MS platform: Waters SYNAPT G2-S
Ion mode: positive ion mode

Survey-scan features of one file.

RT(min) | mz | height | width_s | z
0.19 | 131.003 | 4.9e2 | 23 | -
0.21 | 149.014 | 3.9e2 | 8 | -
0.44 | 189.047 | 6.0e3 | 5 | -
0.46 | 112.006 | 6.6e3 | 3 | -
0.46 | 258.973 | 6.0e3 | 3 | -
0.46 | 143.042 | 5.3e3 | 8 | -
0.46 | 126.973 | 4.2e3 | 3 | -
0.46 | 155.969 | 2.9e3 | 3 | -
0.46 | 144.992 | 2.7e3 | 4 | -
0.46 | 251.160 | 1.3e3 | 3 | -
0.46 | 202.934 | 1.2e3 | 6 | -
0.46 | 125.986 | 7.8e2 | 3 | -
0.49 | 189.160 | 3.9e3 | 3 | -
0.53 | 395.094 | 1.8e3 | 4 | -
0.53 | 250.094 | 1.4e3 | 4 | -
0.55 | 225.123 | 7.9e3 | 6 | -
0.55 | 132.102 | 5.8e3 | 4 | -
0.55 | 160.097 | 4.6e3 | 4 | -
0.55 | 689.211 | 4.4e3 | 4 | -
0.55 | 157.061 | 2.0e3 | 4 | -
0.57 | 110.071 | 6.3e3 | 4 | -
0.57 | 171.077 | 6.1e3 | 4 | -
0.57 | 132.066 | 5.6e3 | 4 | -
0.57 | 248.113 | 4.3e3 | 5 | -
0.57 | 152.082 | 4.3e3 | 4 | -
0.57 | 156.077 | 3.5e3 | 5 | -
0.57 | 102.055 | 3.5e3 | 4 | -
0.57 | 129.102 | 3.4e3 | 4 | -
0.57 | 125.071 | 2.8e3 | 5 | -
0.57 | 147.112 | 1.5e3 | 10 | -
0.59 | 170.092 | 6.1e3 | 6 | -
0.59 | 187.108 | 4.2e3 | 5 | -
0.59 | 245.114 | 4.1e3 | 5 | -
0.59 | 239.139 | 3.1e3 | 7 | -
0.59 | 260.113 | 2.4e3 | 3 | -
0.59 | 351.176 | 2.3e3 | 3 | -
0.59 | 265.086 | 2.2e3 | 5 | -
0.59 | 333.165 | 1.8e3 | 5 | -
0.59 | 112.076 | 1.6e3 | 7 | -
0.59 | 258.145 | 1.6e3 | 7 | -
0.59 | 247.129 | 1.6e3 | 5 | -
0.59 | 170.081 | 1.5e3 | 5 | -
0.59 | 320.146 | 1.4e3 | 5 | -
0.59 | 176.128 | 1.4e3 | 5 | -
0.59 | 261.109 | 1.2e3 | 6 | -
0.59 | 241.119 | 1.1e3 | 5 | -
0.59 | 515.144 | 1.1e3 | 3 | -
0.59 | 159.077 | 8.0e2 | 5 | -
0.59 | 199.069 | 7.4e2 | 5 | -
0.59 | 267.134 | 4.4e2 | 9 | -
0.59 | 175.070 | 3.8e2 | 8 | -
0.61 | 110.060 | 6.3e3 | 3 | -
0.61 | 124.087 | 6.2e3 | 5 | -
0.61 | 166.098 | 5.5e3 | 4 | -
0.61 | 231.170 | 4.9e3 | 6 | -
0.61 | 353.113 | 4.3e3 | 3 | -
0.61 | 337.090 | 3.9e3 | 4 | -
0.61 | 162.022 | 3.4e3 | 3 | -
0.61 | 101.060 | 2.5e3 | 8 | -
0.61 | 122.060 | 2.4e3 | 4 | -
0.61 | 194.093 | 2.4e3 | 4 | -
0.61 | 211.108 | 2.2e3 | 4 | -
0.61 | 291.155 | 2.0e3 | 4 | -
0.61 | 867.238 | 2.0e3 | 4 | -
0.61 | 363.070 | 1.8e3 | 3 | -
0.61 | 260.088 | 1.7e3 | 8 | -
0.61 | 217.068 | 1.7e3 | 9 | -
0.61 | 370.136 | 1.7e3 | 3 | -
0.61 | 216.098 | 1.6e3 | 4 | -
0.61 | 242.103 | 1.4e3 | 4 | -
0.61 | 332.097 | 1.4e3 | 8 | -
0.61 | 241.031 | 1.3e3 | 10 | -
0.61 | 227.065 | 1.2e3 | 7 | -
0.61 | 154.000 | 1.0e3 | 4 | -
0.61 | 288.145 | 9.7e2 | 3 | -
0.61 | 276.117 | 8.9e2 | 7 | -
0.61 | 200.128 | 8.6e2 | 5 | -
0.61 | 192.032 | 8.3e2 | 7 | -
0.61 | 109.076 | 8.1e2 | 9 | -
0.61 | 347.096 | 6.3e2 | 6 | -
0.63 | 130.123 | 8.0e3 | 6 | -
0.63 | 189.087 | 7.6e3 | 5 | 1
0.63 | 172.060 | 4.9e3 | 4 | -
0.63 | 217.155 | 4.4e3 | 7 | -
0.63 | 268.946 | 3.7e3 | 6 | -
0.63 | 183.113 | 3.2e3 | 5 | -
0.63 | 313.052 | 3.0e3 | 5 | -
0.63 | 343.063 | 2.0e3 | 3 | -
0.63 | 228.047 | 1.5e3 | 4 | -
0.63 | 199.108 | 1.3e3 | 5 | -
0.63 | 172.108 | 1.1e3 | 6 | -
0.63 | 247.079 | 8.8e2 | 5 | -
0.63 | 218.103 | 6.5e2 | 12 | -
0.64 | 167.093 | 5.9e3 | 4 | -
0.64 | 186.022 | 5.4e3 | 6 | -
0.64 | 133.061 | 3.8e3 | 3 | -
0.64 | 252.972 | 2.9e3 | 7 | -
0.64 | 1029.291 | 2.8e3 | 5 | -
0.64 | 426.063 | 2.5e3 | 8 | -
0.64 | 115.050 | 1.6e3 | 5 | -
